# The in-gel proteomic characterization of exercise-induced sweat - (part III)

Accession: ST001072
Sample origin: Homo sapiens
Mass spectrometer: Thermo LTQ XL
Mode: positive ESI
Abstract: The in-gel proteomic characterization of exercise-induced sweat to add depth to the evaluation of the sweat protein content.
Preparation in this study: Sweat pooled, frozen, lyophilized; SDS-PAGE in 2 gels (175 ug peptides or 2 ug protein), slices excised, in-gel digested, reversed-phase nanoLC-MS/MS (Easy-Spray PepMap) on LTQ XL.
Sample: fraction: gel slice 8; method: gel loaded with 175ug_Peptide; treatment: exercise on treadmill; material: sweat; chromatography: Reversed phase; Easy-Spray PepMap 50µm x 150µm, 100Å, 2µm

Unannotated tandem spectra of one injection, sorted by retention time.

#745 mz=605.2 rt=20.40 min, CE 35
[mz 569.3 intens 100, mz 544.1 intens 82, mz 586.8 intens 77, mz 508.2 intens 38, mz 568.2 intens 35, mz 587.7 intens 29, mz 545.3 intens 25, mz 490.9 intens 17, mz 595.5 intens 16, mz 509.2 intens 15, mz 549.9 intens 15, mz 586.1 intens 13, mz 511.0 intens 12, mz 588.5 intens 12, mz 507.4 intens 11, mz 596.2 intens 11, mz 511.9 intens 9, mz 560.5 intens 8]

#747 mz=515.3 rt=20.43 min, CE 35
[mz 498.5 intens 100, mz 257.1 intens 70, mz 481.4 intens 68, mz 175.1 intens 49, mz 480.4 intens 49, mz 497.6 intens 44, mz 242.0 intens 43, mz 496.7 intens 22, mz 341.2 intens 22, mz 225.0 intens 17, mz 274.3 intens 16, mz 367.1 intens 13, mz 385.2 intens 12, mz 271.2 intens 9, mz 368.2 intens 9, mz 463.3 intens 8, mz 158.1 intens 8, mz 402.2 intens 8]

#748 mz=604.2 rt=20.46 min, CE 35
[mz 585.7 intens 100, mz 544.3 intens 84, mz 586.6 intens 66, mz 568.0 intens 64, mz 543.4 intens 55, mz 508.1 intens 38, mz 509.8 intens 32, mz 490.0 intens 19, mz 593.8 intens 15, mz 584.4 intens 12, mz 595.3 intens 12, mz 550.2 intens 9, mz 559.4 intens 8, mz 594.5 intens 8, mz 510.9 intens 8, mz 507.3 intens 8, mz 561.3 intens 8, mz 542.4 intens 7]

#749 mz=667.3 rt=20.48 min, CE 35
[mz 553.3 intens 100, mz 649.0 intens 52, mz 648.3 intens 16, mz 650.0 intens 14, mz 569.3 intens 7, mz 572.7 intens 7, mz 657.5 intens 5, mz 573.6 intens 5, mz 631.5 intens 5, mz 530.8 intens 5, mz 630.6 intens 4, mz 607.0 intens 4, mz 508.2 intens 4, mz 658.4 intens 4, mz 622.7 intens 4, mz 640.5 intens 4, mz 568.3 intens 3, mz 650.9 intens 3]

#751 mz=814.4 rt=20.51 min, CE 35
[mz 513.3 intens 100, mz 796.1 intens 14, mz 797.3 intens 5, mz 700.1 intens 3]

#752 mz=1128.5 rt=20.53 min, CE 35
[mz 513.5 intens 100, mz 1110.5 intens 74, mz 1109.7 intens 8, mz 1111.5 intens 5, mz 999.5 intens 4]

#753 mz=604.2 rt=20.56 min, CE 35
[mz 595.1 intens 100, mz 585.5 intens 81, mz 594.3 intens 77, mz 586.1 intens 75, mz 544.2 intens 74, mz 568.3 intens 45, mz 543.3 intens 41, mz 586.9 intens 34, mz 567.5 intens 23, mz 508.3 intens 20, mz 573.7 intens 18, mz 507.7 intens 16, mz 583.5 intens 16, mz 564.7 intens 13, mz 509.4 intens 13, mz 489.9 intens 13, mz 584.6 intens 12, mz 560.0 intens 11]

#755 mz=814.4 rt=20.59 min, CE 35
[mz 513.4 intens 100, mz 796.3 intens 6, mz 628.5 intens 4]

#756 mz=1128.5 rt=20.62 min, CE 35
[mz 513.4 intens 100, mz 1110.5 intens 75, mz 999.6 intens 6]

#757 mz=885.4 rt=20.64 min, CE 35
[mz 513.4 intens 100, mz 867.2 intens 7, mz 770.9 intens 4]

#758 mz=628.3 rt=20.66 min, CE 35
[mz 513.3 intens 100, mz 610.0 intens 11, mz 618.9 intens 5, mz 611.0 intens 4, mz 592.3 intens 3, mz 609.1 intens 3]

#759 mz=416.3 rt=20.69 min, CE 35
[mz 399.1 intens 100, mz 398.0 intens 68, mz 381.3 intens 59, mz 175.1 intens 46, mz 328.1 intens 21, mz 229.3 intens 19, mz 327.1 intens 11, mz 382.3 intens 9, mz 171.0 intens 9, mz 158.1 intens 8, mz 321.7 intens 8, mz 197.0 intens 6, mz 380.2 intens 6, mz 215.1 intens 6, mz 242.1 intens 6, mz 228.6 intens 6, mz 322.9 intens 5, mz 353.7 intens 5]
